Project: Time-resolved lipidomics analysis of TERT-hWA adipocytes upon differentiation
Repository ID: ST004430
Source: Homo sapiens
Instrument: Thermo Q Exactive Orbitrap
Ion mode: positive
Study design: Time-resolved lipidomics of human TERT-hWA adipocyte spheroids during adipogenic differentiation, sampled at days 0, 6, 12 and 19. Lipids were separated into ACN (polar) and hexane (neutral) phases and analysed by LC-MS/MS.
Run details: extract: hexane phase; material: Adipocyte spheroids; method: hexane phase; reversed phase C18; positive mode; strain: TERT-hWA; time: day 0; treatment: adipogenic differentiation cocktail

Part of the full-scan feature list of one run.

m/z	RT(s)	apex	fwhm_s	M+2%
309.8547	1996	9.8e3	25	-
316.2855	1996	8.1e3	16	-
646.7306	1999	1.3e4	76	-
428.7976	1999	1.2e4	38	-
251.9408	1999	1.2e4	38	-
482.8033	1999	1.1e4	35	-
624.7335	1999	1.1e4	60	-
404.8082	1999	1.0e4	33	-
386.7962	2002	1.4e4	79	-
270.2072	2002	9.9e3	49	-
442.8840	2005	1.0e4	27	-
381.8996	2005	8.4e3	30	-
330.8637	2007	3.3e4	57	-
476.8489	2007	1.8e4	44	-
258.9302	2007	1.4e4	55	-
282.2079	2007	8.7e3	22	-
254.1759	2007	7.7e3	33	-
280.1764	2010	9.2e3	19	-
265.1807	2010	7.9e3	25	-
302.1606	2010	7.6e3	19	-
312.1663	2013	1.3e4	74	-
376.8215	2013	1.0e4	57	-
556.7089	2013	1.0e4	22	-
497.8328	2013	8.2e3	35	-
328.2855	2013	8.1e3	19	-
417.8480	2016	2.0e4	82	-
292.9430	2016	1.4e4	85	-
566.7710	2018	1.7e4	74	-
439.8302	2018	1.5e4	85	-
370.8188	2018	1.2e4	82	-
638.7030	2018	1.2e4	60	-
315.9090	2018	1.0e4	71	-
316.9293	2018	8.6e3	46	-
518.7522	2021	1.8e4	82	-
726.6313	2021	1.2e4	60	-
338.2183	2021	8.4e3	36	-
252.9979	2021	7.3e3	22	-
438.3806	2021	7.2e3	19	-
634.7574	2024	1.1e4	79	-
368.2655	2024	1.0e4	49	-
432.2971	2024	9.8e3	22	-
354.9368	2024	9.8e3	55	-
504.7463	2024	9.7e3	49	-
418.2453	2024	8.4e3	41	-
356.2443	2024	7.9e3	41	-
342.9635	2026	1.2e4	57	-
660.6851	2026	1.2e4	49	-
356.8495	2026	1.0e4	79	-
491.8119	2026	9.3e3	27	-
268.1402	2026	9.2e3	60	-
396.8698	2026	8.4e3	38	-
416.9077	2029	1.3e4	93	-
704.6496	2029	1.1e4	60	-
316.0027	2029	1.1e4	19	-
329.3253	2029	8.6e3	41	-
279.0331	2032	1.4e4	87	-
360.9064	2032	1.1e4	68	-
341.8621	2032	1.1e4	49	-
282.1921	2032	1.0e4	87	-
636.7044	2032	9.8e3	55	-
568.7149	2032	9.7e3	41	-
348.8370	2032	9.3e3	22	-
540.7348	2035	2.8e4	96	-
622.7390	2035	1.4e4	68	-
498.7835	2037	1.5e4	85	-
329.8890	2037	1.2e4	68	-
600.6724	2037	1.1e4	71	-
255.9449	2037	1.0e4	22	-
516.6993	2037	1.0e4	27	-
260.0020	2037	1.0e4	52	-
307.2475	2037	9.8e3	41	-
618.7760	2037	9.6e3	52	-
482.7963	2037	9.6e3	27	-
526.7676	2037	9.4e3	49	-
394.8313	2037	8.8e3	14	-
446.7661	2040	1.2e4	71	-
433.8204	2040	1.1e4	79	-
345.8614	2040	1.0e4	19	-
278.1969	2040	9.7e3	52	-
578.6904	2040	9.4e3	49	-
702.7453	2040	8.9e3	55	-
280.1754	2040	8.2e3	36	-
362.2545	2043	1.0e4	85	-
325.8971	2043	1.0e4	68	-
388.3432	2043	9.9e3	79	-
364.8623	2043	9.6e3	57	-
304.3005	2043	8.9e3	19	-
511.7801	2043	7.8e3	19	-
550.7886	2046	1.1e4	57	-
399.9279	2046	1.1e4	27	-
538.1647	2046	9.6e3	85	-
372.2391	2046	9.0e3	55	-
514.7556	2051	1.3e4	68	-
408.8506	2051	1.0e4	46	-
296.8748	2051	9.7e3	82	-
302.9218	2051	9.2e3	44	-
385.8128	2051	9.2e3	65	-
310.2747	2054	9.8e3	22	-
414.7763	2054	9.1e3	60	-
594.7163	2054	8.7e3	60	-
274.2382	2057	9.4e3	30	-
636.7034	2059	1.2e4	16	-
428.7784	2062	1.1e4	41	-
255.1221	2062	1.0e4	19	-
526.7288	2062	1.0e4	74	-
428.7974	2062	9.6e3	24	-
582.7433	2065	1.2e4	71	-
363.8704	2065	1.1e4	38	-
282.2076	2065	1.0e4	44	-
283.1539	2067	8.4e3	19	-
464.2869	2070	1.0e4	82	-
306.2644	2073	9.0e3	22	-
516.6989	2076	1.1e4	19	-
265.1441	2078	9.2e3	57	-
329.3251	2081	8.7e3	24	-
287.1547	2081	8.4e3	16	-
402.2498	2084	1.2e4	87	-
